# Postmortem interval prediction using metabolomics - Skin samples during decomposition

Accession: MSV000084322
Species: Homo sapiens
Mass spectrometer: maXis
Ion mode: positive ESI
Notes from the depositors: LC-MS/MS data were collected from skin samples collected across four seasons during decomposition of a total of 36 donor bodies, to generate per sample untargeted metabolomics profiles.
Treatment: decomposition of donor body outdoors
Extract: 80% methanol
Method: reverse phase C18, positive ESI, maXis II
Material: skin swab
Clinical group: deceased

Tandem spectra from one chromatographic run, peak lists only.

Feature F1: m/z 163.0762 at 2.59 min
dominant (20-100%): 105.0332	163.0778
intermediate (5-20%): 91.0586	93.0594	127.1081

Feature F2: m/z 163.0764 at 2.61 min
dominant (20-100%): 163.0738
intermediate (5-20%): 105.0322

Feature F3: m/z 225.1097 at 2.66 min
dominant (20-100%): 99.0463	121.0270	225.1106
intermediate (5-20%): 93.0702	111.0386	113.0601	119.0916	125.0937	127.1185	139.0394	147.1074	149.0363	165.0640	167.0303	183.0697	190.0875	192.9837	201.0343	207.1069	209.0444	209.1392	209.1565

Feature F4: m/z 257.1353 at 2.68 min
dominant (20-100%): 257.1366
intermediate (5-20%): 101.0139	105.0239	123.0850	157.1093	163.0713	165.0863	180.0703	189.0733	195.0392	215.0361	217.0408	221.0540	224.0296	228.0561	235.0853	239.0795	239.1025	240.1641	241.1093	241.1440	251.0785

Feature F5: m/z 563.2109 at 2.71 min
dominant (20-100%): 337.0995	563.2045
intermediate (5-20%): 203.0506	249.1082	337.0537	353.1335	365.1310	401.1615
minor (0-5%): 149.0655	251.1319	261.0927	279.1260	289.0874	291.0996	305.1023	307.1144	325.1769	338.1171	353.0863	397.1071	402.1793	561.1953

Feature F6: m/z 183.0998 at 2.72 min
dominant (20-100%): 159.9694	183.0971
intermediate (5-20%): 79.0544	90.9416	98.0800	99.0466	107.0919	121.1051	155.0709	167.1059	177.9441	181.0821

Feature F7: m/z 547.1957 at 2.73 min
dominant (20-100%): 337.1058
intermediate (5-20%): 233.0783	337.0373	338.1101	339.1167
minor (0-5%): 181.0534	232.9955	234.0834	245.0439	248.9564	255.0937	261.1057	265.1401	273.0532	293.1483	309.1631	317.1096	335.1547	339.0845	346.0571	351.1303	365.1378

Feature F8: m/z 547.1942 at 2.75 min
dominant (20-100%): 233.0753	337.1044	338.1075
intermediate (5-20%): 545.1542	545.2042
minor (0-5%): 261.1105	307.1160	331.1394	337.0052	337.9624	339.1045	365.1374	451.0813	547.1996

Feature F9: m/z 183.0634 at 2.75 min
dominant (20-100%): 183.0616
intermediate (5-20%): 95.0251	99.0479	113.0563	123.0779	138.0652	155.0702	158.9740	159.9687	165.0496	165.0884	170.0331	181.0644

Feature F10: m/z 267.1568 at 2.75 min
dominant (20-100%): 249.1149	267.1546
minor (0-5%): 95.0899	161.0996	161.1315	169.0573	171.0792	179.1459	181.1257	185.0580	189.0782	191.1459	192.1079	193.0885	201.0020	217.0432	218.0901	231.1460	237.1090	250.1204	251.1085	265.1408

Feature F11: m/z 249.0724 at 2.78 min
dominant (20-100%): 249.0736
intermediate (5-20%): 133.0852	162.0596	213.1042	214.1246	221.1217	225.0549	231.0534	232.1230	233.1246

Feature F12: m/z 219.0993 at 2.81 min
dominant (20-100%): 105.0099	105.0345	173.1236	174.1186	178.9877	183.1086	189.0880	197.0180	199.0557	201.1037	214.9889
intermediate (5-20%): 175.0734	176.0599	202.1214	215.0325

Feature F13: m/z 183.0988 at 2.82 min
dominant (20-100%): 159.9577	165.0808	166.0810	167.1029	174.0589	177.9910

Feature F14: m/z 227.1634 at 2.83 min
dominant (20-100%): 89.0692	105.0384	119.0818	123.0809	136.0687	143.0088	149.0555	150.0708	150.0950	151.1164	157.1279	167.0355	167.1003	173.1371	181.0933	184.1045	191.1513	209.1125	209.1568	210.1579	211.1290	227.1602

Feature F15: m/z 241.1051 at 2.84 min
dominant (20-100%): 241.1040
intermediate (5-20%): 99.0437	100.0453	109.1022	125.0997	143.0801	143.1096	149.0687	161.0687	163.0780	163.1095	164.0517	164.0766	165.1225	183.1064	195.0308	195.1176	197.0071	207.0915	215.0234	225.0698	225.1114

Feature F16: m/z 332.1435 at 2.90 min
dominant (20-100%): 149.0600	209.1114
intermediate (5-20%): 105.0271	137.0585	145.0625	149.0018	150.0634	168.0762	181.0488	189.1200	227.1182	237.0362	252.9972	255.1541	285.0486	285.1182	295.1823	297.1765	301.1464	311.2012	313.1566	326.1255

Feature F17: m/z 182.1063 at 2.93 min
dominant (20-100%): 123.0382	130.9313	159.9675	164.1413	165.0939	182.1075
intermediate (5-20%): 97.9697	107.0682	141.9474	162.8635	163.0773	163.9873	165.0705	167.0444	175.0672
minor (0-5%): 154.0696

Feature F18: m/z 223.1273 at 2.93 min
dominant (20-100%): 91.0459	107.0700	113.0572	127.0666	177.0497	193.0545	207.0703	223.1274
intermediate (5-20%): 121.1069	163.1304	175.0527	206.1134	207.0942
minor (0-5%): 173.0553

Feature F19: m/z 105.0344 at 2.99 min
dominant (20-100%): 105.0339
intermediate (5-20%): 105.0013
minor (0-5%): 105.0650

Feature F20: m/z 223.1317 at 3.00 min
dominant (20-100%): 223.1343
intermediate (5-20%): 107.0618	138.0586	161.0522	163.1283	168.0366	204.1303	205.1167	208.0358	215.0611

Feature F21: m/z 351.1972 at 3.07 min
dominant (20-100%): 89.0593	105.0323	107.0738	133.0839	139.0365	144.0689	151.0951	167.0852	173.0905	177.1120	190.1055	195.0975	211.0885	221.1361	223.1296	235.1001	246.0375	277.1008	281.1130	292.1287	349.1336	349.1599

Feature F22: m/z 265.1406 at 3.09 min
dominant (20-100%): 265.1390
minor (0-5%): 109.0717	121.0586	136.0624	146.9307	167.1090	171.1137	173.0661	185.1256	189.1303	193.0737	205.0740	205.0916	207.1366	208.0926	209.0988	209.1164	223.0938	224.0928	231.1150	249.1119	249.1547

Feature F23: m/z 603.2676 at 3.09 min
dominant (20-100%): 263.0783	415.1620
intermediate (5-20%): 227.0561	245.0687	416.1673
minor (0-5%): 209.0425	264.0837	365.1320	417.1629	433.1749

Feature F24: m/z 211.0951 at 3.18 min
dominant (20-100%): 105.0343	149.0623	211.0928
intermediate (5-20%): 86.0501	98.9742	99.0452	105.0632	150.0546	153.0957	162.0089

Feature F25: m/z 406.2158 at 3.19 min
dominant (20-100%): 89.0622	97.0697	133.0886	151.0519	151.0923	163.0714	166.0952	173.0620	177.0799	177.1115	179.0760	179.1362	199.0715	225.1522	267.0878	268.1302	340.2161	367.0584	382.6637	403.7066	404.2192	406.2208

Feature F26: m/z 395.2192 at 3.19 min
dominant (20-100%): 89.0601	133.0444	133.0848	163.0434	166.0670	177.1139	185.1124	188.1037	210.0841	221.1419	233.0758	241.0395	241.1445	261.0986	261.1252	267.0781	283.1454	283.1740	309.1909	347.1789	377.2521	393.1603

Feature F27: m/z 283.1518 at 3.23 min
dominant (20-100%): 197.0096	265.1421	266.2522	283.1482
intermediate (5-20%): 83.0861	95.0904	97.0665	105.0366	106.0377	111.1063	111.1166	118.0981	123.0830	145.0854	167.1412	198.0006	203.1451	207.0815	215.0289	233.0704	241.0450	281.1382

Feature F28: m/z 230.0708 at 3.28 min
dominant (20-100%): 105.0327	106.0314	149.0579	150.0601	160.9923	179.0034	197.0138	212.0979	215.0228	230.0674
intermediate (5-20%): 100.9908	104.9593	118.9999	145.0229	151.0630	161.0157	163.0285	165.0267	167.1020	177.0370	181.0441	214.9890

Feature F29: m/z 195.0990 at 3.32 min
dominant (20-100%): 195.0991
intermediate (5-20%): 165.0526
minor (0-5%): 135.0048	163.0355	177.1170	177.1662	191.0206

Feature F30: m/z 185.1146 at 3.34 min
dominant (20-100%): 163.1155	185.1132
intermediate (5-20%): 179.1077
minor (0-5%): 112.0906	139.0999	153.9539

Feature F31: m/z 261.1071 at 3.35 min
dominant (20-100%): 261.1081
intermediate (5-20%): 93.0694	122.1049	187.1358	243.1659
minor (0-5%): 127.0971	136.9594	150.0996	163.0253	165.0129	170.1229	177.0893	181.0935	181.1245	183.1111	191.1363	199.0591	209.1221	221.0690	225.1472	244.1606	247.0667

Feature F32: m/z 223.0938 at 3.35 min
dominant (20-100%): 105.0357	223.0931
intermediate (5-20%): 99.0452	103.0332	112.0085	127.0776	149.0535	162.0982	165.0995	171.0894	172.9589	181.1079	203.0233	207.1098
minor (0-5%): 189.1307	207.1406

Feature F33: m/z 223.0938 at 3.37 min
dominant (20-100%): 223.0930
intermediate (5-20%): 101.0655	105.0347	108.0525	123.0818	147.0751	149.0348	165.0953	181.0564	205.0780	206.0801	207.0706	207.1800	215.0295	219.0933
minor (0-5%): 110.9619	123.1234	165.1281	179.0070	193.7809	197.1633	207.1375

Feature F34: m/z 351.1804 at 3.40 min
dominant (20-100%): 235.0980	293.1347	307.1358	333.1959	349.0880	349.1565	349.1905
intermediate (5-20%): 105.0344	113.0530	159.0886	167.0297	194.1325	197.1054	227.1146	234.1038	277.0984	282.1010	294.1423	312.2238	315.1567	333.1459	333.3060

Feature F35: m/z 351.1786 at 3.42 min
dominant (20-100%): 135.0780	150.0694	177.0898	183.0952	188.1205	191.0756	207.1414	233.0464	233.1513	235.0468	235.0929	236.1073	249.0551	257.2357	260.1234	279.0516	313.1909	330.1527	333.2037	349.1002	349.1543	349.1971

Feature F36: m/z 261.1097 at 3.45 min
dominant (20-100%): 109.1039	125.0908	163.1026	166.1326	171.1187	177.0920	189.0473	207.0155	207.1514	209.0806	225.1227	245.0456	258.8696
intermediate (5-20%): 205.0725

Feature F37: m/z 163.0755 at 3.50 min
dominant (20-100%): 105.0349	163.0775
intermediate (5-20%): 89.0414	97.0591	101.0858	104.9928	105.0111	107.0695	157.0138
minor (0-5%): 121.1229	153.0168

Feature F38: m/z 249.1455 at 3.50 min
dominant (20-100%): 249.1436
intermediate (5-20%): 95.0873	97.0257	97.1055	125.1042	129.0539	151.0885	153.1295	158.0715	173.1255	189.0955	194.0452	201.1175	213.1069	223.0867	245.0522	247.1865
minor (0-5%): 235.2874	247.0893

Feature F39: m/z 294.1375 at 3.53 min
dominant (20-100%): 110.1024	124.0500	131.0882	149.0491	163.1164	165.0858	179.0161	189.0081	197.0476	215.0286	218.1261	223.0543	235.1604	241.0685	247.0823	257.1645	259.1551	265.1259	275.1933	275.2919	277.2050	287.0539

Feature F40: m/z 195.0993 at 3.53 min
dominant (20-100%): 113.0871	155.0946	176.9935	177.0905	177.1191	189.0385	191.0574
intermediate (5-20%): 104.9920

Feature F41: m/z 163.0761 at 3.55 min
dominant (20-100%): 105.0360	107.0585	163.0797
intermediate (5-20%): 105.0127	106.0277

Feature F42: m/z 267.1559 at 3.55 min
dominant (20-100%): 267.1543
intermediate (5-20%): 91.0555	123.0488	141.0561	160.1174	164.1083	165.0887	169.0491	179.0000	183.1093	185.0809	197.0240	208.1801	209.0938	209.1309	231.0840	249.1198	249.1575	250.1817	251.1477	265.1505
minor (0-5%): 233.0695

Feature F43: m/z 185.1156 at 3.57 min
dominant (20-100%): 185.1142
intermediate (5-20%): 83.0722	85.0306	137.0915	163.1118	167.1411	181.1137
minor (0-5%): 105.0153	167.0942	167.1138

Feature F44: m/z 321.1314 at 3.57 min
dominant (20-100%): 321.1320
intermediate (5-20%): 123.0428	127.0722	275.2029	319.1499	319.2171
minor (0-5%): 119.0856	145.0715	149.0565	163.0329	195.1044	199.1533	253.1544	257.1817	275.1465	277.0957	279.2118	285.0666	305.1219	311.0986	315.1105	319.1850

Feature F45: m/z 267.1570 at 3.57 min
dominant (20-100%): 267.1554
intermediate (5-20%): 127.0682	143.0015	151.0694	153.0409	171.1046	193.0685	207.1324	209.1098	213.0877	225.0650	237.0628	238.1164	251.0946	251.1925	253.0603	261.0595	265.1401
minor (0-5%): 162.0506	175.1361	194.0928	249.1090

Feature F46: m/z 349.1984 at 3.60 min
dominant (20-100%): 349.1989
intermediate (5-20%): 211.1202	245.0979	295.2310	347.1805	347.2259
minor (0-5%): 105.0331	115.0492	125.0579	138.9006	160.9860	187.1332	189.1306	195.1136	205.1213	235.1342	249.0616	249.1157	295.1865	311.2032	314.2342	347.1416

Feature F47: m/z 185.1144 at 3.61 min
dominant (20-100%): 185.1162
intermediate (5-20%): 105.0678	163.1149	164.1136	169.1108	170.0513	181.1244
minor (0-5%): 149.1334	160.9765	167.1104	178.9868	180.0119

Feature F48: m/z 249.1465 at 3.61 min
dominant (20-100%): 249.1429
intermediate (5-20%): 167.1533	213.1503
minor (0-5%): 185.1303	189.1082	203.0484

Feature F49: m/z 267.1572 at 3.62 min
dominant (20-100%): 267.1550
intermediate (5-20%): 128.0803	135.0390	163.0758	165.0931	172.1268	175.9892	181.1277	183.0859	184.0778	201.1203	205.0897	207.1487	209.1204	211.0610	217.0525	227.0833	231.1717	236.0911	249.1550	249.1723	250.1498

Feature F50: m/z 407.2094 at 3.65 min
dominant (20-100%): 87.0322	103.0261	161.0901	163.0780	179.1083	206.0498	208.0481	221.0541	237.1567	245.1403	251.0981	251.1297	265.1133	268.0731	306.0918	335.0766	351.1564	359.0390	363.2260	371.1870	405.1855	405.2280

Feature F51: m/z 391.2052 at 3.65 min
dominant (20-100%): 389.2513	391.2087
intermediate (5-20%): 105.0419	149.0271	162.0643	175.0700	181.0186	181.1110	193.0847	203.0927	217.0815	221.1033	227.1067	233.0778	235.1323	283.0443	305.1320	305.1547	333.2031	357.1713	373.1855	389.1591

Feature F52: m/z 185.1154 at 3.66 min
dominant (20-100%): 185.1145
intermediate (5-20%): 121.0993	163.1196
minor (0-5%): 125.1005	136.1073	139.1030	161.9548	163.0913	167.0642	167.1145	181.1298

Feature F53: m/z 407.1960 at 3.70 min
dominant (20-100%): 185.1139	209.0511	219.0995	233.0783	264.0915	339.2139	387.2146	405.2047	407.2018
intermediate (5-20%): 135.0726	165.0833	170.9110	187.0275	197.0748	231.0422	233.1097	236.9455	287.1558	333.1128	347.2250	361.1870	405.2582

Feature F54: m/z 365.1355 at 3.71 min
dominant (20-100%): 365.1331
intermediate (5-20%): 195.0971
minor (0-5%): 137.0421	149.0601	150.0616	154.1147	157.1290	163.0415	175.1349	193.0834	211.0680	219.0159	225.1047	235.0871	243.1011	265.0981	279.1664	291.1859	301.0630	347.1770	363.1746	363.2280

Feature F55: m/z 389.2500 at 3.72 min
dominant (20-100%): 163.0488	217.0787	371.1733	387.1807	387.2270
intermediate (5-20%): 149.0286	156.0480	168.1016	175.0729	184.0885	203.1357	215.0721	227.1294	269.1434	319.1259	359.1441	359.2036	369.1115	370.2652	373.1853	387.1063	387.1439

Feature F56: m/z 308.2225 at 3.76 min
dominant (20-100%): 91.0573	105.0724	113.0757	125.0969	141.0894	149.0624	151.1141	160.9863	169.1161	189.1348	203.1160	213.0517	225.9974	265.1498	266.0713	273.1860	283.0165	290.1627	290.1985	291.2051	292.1649	293.2100

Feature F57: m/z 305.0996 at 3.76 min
dominant (20-100%): 305.1015
intermediate (5-20%): 91.0594	161.0856	163.1128	169.0013	181.1239	183.0916	203.0756	244.1179	257.0422	265.0972	267.0525	269.2121	283.0646	285.1521	286.2104	289.1357	290.1552	301.0377	303.1080	303.1584

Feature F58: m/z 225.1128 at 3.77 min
dominant (20-100%): 119.0558	125.0985	133.1026	137.0888	153.0796	156.0661	159.9688	160.9404	161.1295	167.0586	167.0924	167.1390	179.0908	183.0315	185.0978	188.1011	201.0689	206.1069	207.1069	207.1446	209.1547	223.0728

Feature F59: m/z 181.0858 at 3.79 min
dominant (20-100%): 95.0457	99.0457	106.0332	107.0538	121.0570	135.0690	135.1156	163.0442	163.0772	163.1104	164.0767

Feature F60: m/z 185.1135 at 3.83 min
dominant (20-100%): 185.1149
intermediate (5-20%): 127.0991	145.0960	145.9210	163.1180	164.1117
minor (0-5%): 76.0862

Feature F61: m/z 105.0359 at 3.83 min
dominant (20-100%): 105.0341
intermediate (5-20%): 104.9388

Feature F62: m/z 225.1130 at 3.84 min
dominant (20-100%): 207.1740	225.1135
intermediate (5-20%): 99.0474	107.0891	113.0896	119.0558	125.1037	147.0853	179.0074	181.1013	183.1265	191.1351	199.0415	207.0434	207.1094	209.1507
minor (0-5%): 179.0918

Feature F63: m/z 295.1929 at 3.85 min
dominant (20-100%): 97.0182	135.1168	153.1282	155.1060	157.0685	161.0983	163.0789	167.1124	177.1355	181.1016	189.0945	193.1587	205.0901	209.0766	209.1147	210.1185	221.0743	274.0990	277.1333	277.2058	293.1666	293.2184
